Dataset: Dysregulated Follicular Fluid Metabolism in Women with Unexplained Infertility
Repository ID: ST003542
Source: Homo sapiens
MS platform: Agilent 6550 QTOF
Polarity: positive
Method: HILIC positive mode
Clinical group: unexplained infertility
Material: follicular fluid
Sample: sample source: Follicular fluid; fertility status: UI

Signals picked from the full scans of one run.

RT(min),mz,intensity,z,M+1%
4.76,492.3043,4.6e3,-,-
4.76,592.2489,4.3e3,-,-
4.76,412.2992,3.2e3,-,-
4.76,530.3492,2.8e3,-,-
4.82,394.2451,7.1e3,-,-
4.82,246.1682,6.6e3,-,-
4.82,491.2961,4.9e3,-,-
4.82,597.3720,4.7e3,-,-
4.82,240.2296,4.0e3,-,-
4.82,704.4115,3.9e3,-,-
4.82,652.4115,3.8e3,-,-
4.82,666.4295,3.3e3,-,-
4.82,725.4653,2.9e3,-,-
4.89,467.2980,6.1e3,-,-
4.89,552.3496,3.7e3,-,-
4.89,814.6194,3.5e3,-,-
4.89,360.2691,3.4e3,-,-
4.89,371.3226,3.2e3,-,-
4.89,769.5815,2.9e3,-,-
4.89,570.4512,2.6e3,-,-
4.89,605.3789,2.4e3,-,-
4.94,343.2925,5.0e3,-,-
4.94,106.0851,4.8e3,-,-
4.94,251.0327,4.2e3,-,-
4.94,516.4157,3.4e3,-,-
4.94,218.2031,3.3e3,-,-
4.94,275.2744,3.2e3,-,-
4.94,589.4525,3.1e3,-,-
4.94,732.5450,2.5e3,-,-
4.94,434.2787,2.4e3,-,-
5.00,202.1781,5.7e3,-,-
5.00,595.3880,4.1e3,-,-
5.00,538.3395,4.0e3,-,-
5.00,485.2893,4.0e3,-,-
5.00,410.2715,3.5e3,-,-
5.00,554.3364,3.1e3,-,-
5.00,406.2435,2.9e3,-,-
5.00,391.7541,2.8e3,-,-
5.00,328.2780,2.6e3,-,-
5.00,356.2744,2.3e3,-,-
5.00,318.2965,2.3e3,-,-
5.07,242.1267,5.5e3,-,-
5.07,432.2340,4.1e3,-,-
5.07,391.2774,3.9e3,-,-
5.07,637.4179,3.9e3,-,-
5.07,283.1925,3.2e3,-,-
5.07,277.1162,3.1e3,-,-
5.07,339.3420,2.9e3,-,-
5.07,611.3876,2.9e3,-,-
5.07,333.1787,2.8e3,-,-
5.07,433.2823,2.8e3,-,-
5.07,347.2282,2.6e3,-,-
5.13,267.1336,6.0e3,-,-
5.13,420.2752,4.2e3,-,-
5.13,680.4697,4.0e3,-,-
5.13,356.2341,3.9e3,-,-
5.13,515.4082,3.9e3,-,-
5.13,354.2321,3.8e3,-,-
5.13,636.4184,3.3e3,-,-
5.13,363.2362,3.3e3,-,-
5.13,310.1695,3.3e3,-,-
5.13,168.1115,3.1e3,-,-
5.13,157.0961,3.0e3,-,-
5.19,191.0724,4.6e3,-,-
5.19,477.2988,3.7e3,-,-
5.19,484.3112,3.6e3,-,-
5.19,375.2579,3.3e3,-,-
5.19,470.0916,3.3e3,-,-
5.19,375.7550,3.2e3,-,-
5.19,419.3097,2.9e3,-,-
5.19,681.4708,2.8e3,-,-
5.19,532.4313,2.8e3,-,-
5.19,533.3411,2.4e3,-,-
5.26,529.3331,3.9e3,-,-
5.26,411.1078,3.9e3,-,-
5.26,312.2010,3.4e3,-,-
5.26,353.2296,3.3e3,-,-
5.26,477.3103,3.3e3,-,-
5.26,623.3951,3.1e3,-,-
5.26,513.3470,3.0e3,-,-
5.26,297.2374,2.6e3,-,-
5.33,140.0673,5.8e3,-,-
5.33,177.0566,4.2e3,-,-
5.33,346.2280,3.8e3,-,-
5.33,411.2723,3.8e3,-,-
5.33,418.2738,3.6e3,-,-
5.33,403.2710,3.3e3,-,-
5.33,349.2343,3.3e3,-,-
5.33,266.1206,3.1e3,-,-
5.33,320.7110,3.1e3,-,-
5.33,425.2809,3.0e3,-,-
5.33,266.1043,3.0e3,-,-
5.33,348.2323,2.5e3,-,-
5.38,311.2092,4.7e3,-,-
5.38,597.3850,4.2e3,-,-
5.38,393.1179,3.8e3,-,-
5.38,590.2994,3.6e3,-,-
5.38,695.4522,3.4e3,-,-
5.38,478.0775,3.4e3,-,-
5.38,396.2564,3.3e3,-,-
5.38,699.1307,3.1e3,-,-
5.38,285.1922,3.1e3,-,-
5.38,523.2875,3.0e3,-,-
5.38,441.2903,2.9e3,-,-
5.38,397.2686,2.9e3,-,-
5.38,584.3879,2.7e3,-,-
5.38,216.1322,2.7e3,-,-
5.38,312.2048,2.5e3,-,-
5.46,360.0952,6.7e3,-,-
5.46,674.1734,6.1e3,-,-
5.46,514.3224,5.5e3,-,-
5.46,550.3527,5.1e3,-,-
5.46,578.3825,4.9e3,-,-
5.46,542.3489,4.6e3,-,-
5.46,487.2342,4.5e3,-,-
5.46,587.3373,4.3e3,-,-
5.46,820.4089,3.9e3,-,-
5.46,714.5981,3.7e3,-,-
5.46,551.3535,3.7e3,-,-
5.46,399.2683,3.7e3,-,-
5.46,610.3961,3.6e3,-,-
5.46,541.3706,3.5e3,-,-
5.46,215.1481,3.4e3,-,-
5.46,335.0962,3.4e3,-,-
5.46,384.7592,3.4e3,-,-
5.46,582.3771,3.0e3,-,-
5.46,557.3625,3.0e3,-,-
5.46,345.2259,2.9e3,-,-
5.46,489.3115,2.8e3,-,-
5.46,711.4524,2.7e3,-,-
5.51,152.0559,4.5e3,-,-
5.51,391.2739,4.0e3,-,-
5.51,615.3666,3.9e3,-,-
5.51,563.4976,3.9e3,-,-
5.51,276.1036,3.8e3,-,-
5.51,377.7514,3.6e3,-,-
5.51,405.2674,3.3e3,-,-
5.51,434.7911,3.0e3,-,-
5.58,231.0818,4.0e3,-,-
5.66,640.4122,6.5e3,1,45
5.66,426.2744,6.3e3,-,-
5.66,225.1319,6.3e3,-,-
5.66,451.2983,6.1e3,-,-
5.66,534.3385,5.8e3,-,-
5.66,212.1848,5.6e3,-,-
5.66,465.2816,5.2e3,-,-
5.66,654.4266,5.0e3,-,-
5.66,624.4124,4.7e3,-,-
5.66,577.3793,4.6e3,-,-
5.66,697.4670,4.4e3,-,-
5.66,441.2976,4.4e3,2,62
5.66,424.2621,4.3e3,-,-
5.66,397.2727,4.1e3,-,-
5.66,406.2757,4.0e3,-,-
5.66,638.4239,3.9e3,-,-
5.66,340.2338,3.8e3,-,-
5.66,349.2383,3.6e3,-,-
5.66,622.3980,3.5e3,-,-
5.66,377.2208,3.2e3,-,-
5.66,507.2820,3.1e3,-,-
5.66,442.2990,3.0e3,-,-
5.66,356.2381,3.0e3,-,-
5.66,367.2387,2.9e3,-,-
5.73,537.3886,7.1e3,-,-
5.73,685.4300,6.7e3,1,51
5.73,276.0866,6.6e3,-,-
5.73,221.0197,5.4e3,-,-
5.73,456.3085,5.2e3,-,-
5.73,319.1300,4.8e3,-,-
5.73,559.5122,4.6e3,-,-
5.73,402.1636,4.4e3,-,-
5.73,355.0946,4.3e3,-,-
5.73,279.0658,4.3e3,-,-
5.73,347.1240,4.1e3,-,-
5.73,587.5437,3.9e3,-,-
5.73,463.3115,3.8e3,-,-
5.73,317.1124,3.6e3,-,-
5.73,409.2522,3.2e3,-,-
5.80,217.1030,3.7e3,-,-
5.86,202.1161,2.9e3,-,-
5.93,245.1582,3.0e3,-,-
5.93,516.3212,3.0e3,-,-
5.98,132.1006,6.7e3,-,-
5.98,793.3759,5.8e3,-,-
5.98,821.4063,5.6e3,-,-
5.98,682.1596,4.6e3,-,-
5.98,362.0942,3.6e3,-,-
5.98,603.3554,3.5e3,-,-
5.98,615.3653,3.4e3,-,-
5.98,254.1398,3.1e3,-,-
5.98,328.2326,3.0e3,-,-
5.98,191.0736,2.8e3,-,-
6.05,683.1571,7.0e3,-,-
6.05,103.0379,5.9e3,-,-
6.05,471.0884,5.8e3,-,-
6.05,464.1029,5.5e3,-,-
6.05,674.1740,5.0e3,-,-
6.05,381.0789,3.9e3,-,-
6.05,495.1459,3.8e3,-,-
6.05,276.1031,3.6e3,-,-
6.05,339.0319,3.2e3,-,-
6.05,589.2959,3.2e3,-,-
6.05,375.3155,3.1e3,-,-
6.05,449.2435,2.7e3,-,-
6.12,127.0849,5.7e3,-,-
6.12,425.2359,4.6e3,-,-
6.12,381.2147,4.2e3,-,-
6.12,310.1695,3.7e3,-,-
6.12,541.3777,3.6e3,-,-
6.12,496.2412,3.6e3,-,-
6.12,381.1853,3.5e3,-,-
6.12,305.0630,3.4e3,-,-
6.17,429.1189,5.4e3,-,-
6.17,231.1432,4.1e3,-,-
6.17,221.0998,4.1e3,-,-
6.17,309.0954,3.6e3,-,-
6.17,130.1320,2.8e3,-,-
6.17,367.1675,2.8e3,-,-
6.29,267.1091,6.5e3,-,-
6.29,291.1334,5.2e3,-,-
6.29,724.3947,4.2e3,-,-
6.34,272.2053,7.1e3,-,-
6.34,258.1895,7.1e3,-,-
6.34,226.1098,6.8e3,-,-
6.34,403.1972,6.7e3,-,-
6.34,474.2342,6.7e3,-,-
6.34,353.2244,6.7e3,-,-
6.34,425.2930,6.6e3,-,-
6.34,370.2520,6.5e3,-,-
6.34,285.2373,6.5e3,-,-
6.34,158.1259,6.3e3,-,-
6.34,256.1203,6.3e3,-,-
6.34,201.1690,6.2e3,-,-
6.34,618.3248,6.2e3,-,-
6.34,382.2516,6.1e3,-,-
6.34,170.1273,5.9e3,-,-
6.34,315.2475,5.9e3,-,-
6.34,431.1893,5.8e3,-,-
6.34,301.2312,5.7e3,-,-
6.34,446.2395,5.7e3,-,-
6.34,282.1895,5.6e3,-,-
6.34,576.3155,5.6e3,-,-
6.34,310.1806,5.5e3,-,-
6.34,261.1255,5.3e3,-,-
6.34,142.1316,5.2e3,-,-
6.34,243.1952,5.1e3,-,-
6.34,229.1621,5.1e3,-,-
6.34,386.2834,5.1e3,-,-
6.34,561.3034,5.1e3,-,-
6.34,398.2838,4.8e3,-,-
6.34,343.2415,4.8e3,-,-
6.34,355.2425,4.6e3,-,-
6.34,295.1658,4.6e3,-,-
6.34,360.2680,4.5e3,-,-
6.34,158.1620,4.5e3,-,-
6.34,408.2623,4.4e3,-,-
6.34,396.2672,4.4e3,-,-
6.34,181.1429,4.4e3,-,-
6.34,488.2481,4.4e3,-,-
6.34,545.2756,4.3e3,-,-
6.34,374.2839,4.3e3,-,-
6.34,307.1672,4.3e3,-,-
6.34,100.1108,4.1e3,-,-
6.34,274.1850,4.1e3,-,-
6.34,238.1092,4.1e3,-,-
6.34,318.1453,4.0e3,-,-
6.34,152.1164,4.0e3,-,-
6.34,215.1845,4.0e3,-,-
6.34,188.1374,3.8e3,-,-
6.34,474.2643,3.8e3,-,-
6.34,517.2018,3.8e3,-,-
6.34,241.1630,3.7e3,-,-
6.34,303.2473,3.7e3,-,-
6.34,280.1729,3.6e3,-,-
6.34,157.0961,3.6e3,-,-
6.34,141.1007,3.6e3,-,-
6.34,441.2898,3.6e3,-,-
6.34,300.2003,3.5e3,-,-
6.34,253.1624,3.5e3,-,-
6.34,239.1471,3.5e3,-,-
6.34,334.1398,3.5e3,-,-
6.34,115.0856,3.3e3,-,-
6.39,490.2283,7.1e3,-,-
6.39,356.2738,7.0e3,-,-
6.39,406.2433,6.8e3,-,-
6.39,592.3398,6.8e3,-,-
6.39,481.2769,5.8e3,-,-
6.39,503.1867,5.7e3,-,-
6.39,778.5094,5.6e3,-,-
6.39,388.2603,5.6e3,-,-
6.39,459.1827,5.6e3,-,-
6.39,579.3184,5.5e3,-,-
6.39,548.3158,5.4e3,-,-
6.39,552.3101,4.8e3,-,-
6.39,620.3396,4.4e3,-,-
6.39,346.1754,4.2e3,-,-
6.39,469.2797,4.0e3,-,-
6.39,621.3771,3.9e3,-,-
6.39,517.2763,3.8e3,-,-
6.39,638.3502,3.8e3,-,-
6.39,453.2832,3.7e3,-,-
6.39,302.1886,3.1e3,-,-
6.44,277.0900,6.8e3,-,-
6.44,376.1486,6.5e3,-,-
6.44,679.3768,6.2e3,-,-
6.44,154.1322,4.7e3,-,-
6.44,649.3658,4.5e3,-,-
6.44,622.3188,4.4e3,-,-
6.50,564.3128,7.1e3,-,-
6.50,651.3802,5.9e3,-,-
6.50,681.3661,5.5e3,-,-
6.50,665.3606,5.1e3,-,-
6.50,497.3353,4.9e3,-,-
6.50,667.3768,4.5e3,-,-
6.50,312.1986,3.4e3,-,-
6.50,525.3700,3.2e3,-,-
6.57,578.3835,6.4e3,-,-
6.57,381.2145,6.3e3,-,-
6.57,637.3641,5.8e3,-,-
6.57,653.3652,5.6e3,-,-
6.57,812.6078,5.4e3,-,-
6.57,761.5810,4.5e3,-,-
6.57,811.5973,4.4e3,-,-
6.57,704.5719,4.3e3,-,-
6.57,587.3349,4.2e3,-,-
6.57,808.5761,4.1e3,-,-
6.57,787.6611,4.0e3,-,-
6.57,788.6060,3.8e3,-,-
6.57,815.6911,3.5e3,-,-
6.57,722.4166,3.5e3,-,-
6.57,708.4019,2.7e3,-,-
6.63,625.3660,6.5e3,-,-
6.63,203.1474,6.4e3,-,-
6.63,568.3552,6.3e3,1,46
6.63,623.3818,4.1e3,-,-
6.63,603.3533,3.8e3,-,-
6.63,195.1209,3.3e3,-,-
6.63,665.4547,3.3e3,-,-
6.63,514.3195,3.2e3,-,-
6.63,398.2399,3.1e3,-,-
6.63,368.2265,3.1e3,-,-
6.63,694.4185,3.0e3,-,-
6.63,375.2449,2.9e3,-,-
6.63,807.5644,2.8e3,-,-
6.70,639.3798,4.4e3,-,-
6.70,609.3727,4.4e3,-,-
6.70,696.4038,3.5e3,-,-
6.70,164.0901,3.4e3,-,-
6.70,834.5939,2.9e3,-,-
6.70,680.4026,2.7e3,-,-
6.77,596.3943,4.5e3,-,-
6.77,485.2860,4.2e3,-,-
6.77,615.3654,3.4e3,-,-
6.77,484.2913,3.4e3,-,-
6.77,566.5651,3.2e3,-,-
6.77,376.2264,3.0e3,-,-
6.77,710.4179,2.8e3,-,-
6.77,682.4201,2.8e3,-,-
6.83,479.2899,3.4e3,-,-
6.83,611.3822,3.2e3,-,-
6.90,189.1226,5.5e3,-,-
6.90,186.1223,4.1e3,-,-
6.90,552.3409,3.9e3,-,-
6.97,220.1526,4.9e3,-,-
6.97,597.3693,4.5e3,-,-
6.97,413.2572,4.2e3,-,-
6.97,538.3279,4.0e3,-,-
6.97,267.1277,3.9e3,-,-
6.97,278.1202,3.4e3,-,-
6.97,520.3204,3.3e3,-,-
6.97,481.3104,2.7e3,-,-
6.97,608.3837,2.7e3,-,-
6.97,427.2694,2.7e3,-,-
6.97,388.2496,2.6e3,-,-
6.97,125.0697,2.5e3,-,-
6.97,652.4027,2.4e3,-,-
7.03,202.1784,3.9e3,-,-
7.03,260.1091,3.7e3,-,-
7.03,175.1455,2.4e3,-,-
7.10,339.0324,4.5e3,-,-
7.10,589.2946,4.5e3,-,-
7.10,431.1533,3.9e3,-,-
7.10,538.5340,3.5e3,-,-
7.10,467.2652,3.4e3,-,-
7.10,206.1372,2.9e3,-,-
7.10,304.2975,2.8e3,-,-
7.16,218.2180,5.4e3,-,-
7.16,184.1064,4.4e3,-,-
7.16,467.2953,3.0e3,-,-
7.16,263.0747,2.1e3,-,-
7.23,438.2694,4.7e3,-,-
7.23,368.4223,2.4e3,-,-
7.30,381.0791,5.8e3,-,-
7.30,526.3279,4.8e3,-,-
7.30,668.4060,3.3e3,-,-
7.30,343.2927,2.6e3,-,-
7.30,172.1062,2.4e3,-,-
7.35,347.1223,3.1e3,-,-
7.35,480.2814,2.7e3,-,-
7.35,251.0813,2.7e3,-,-
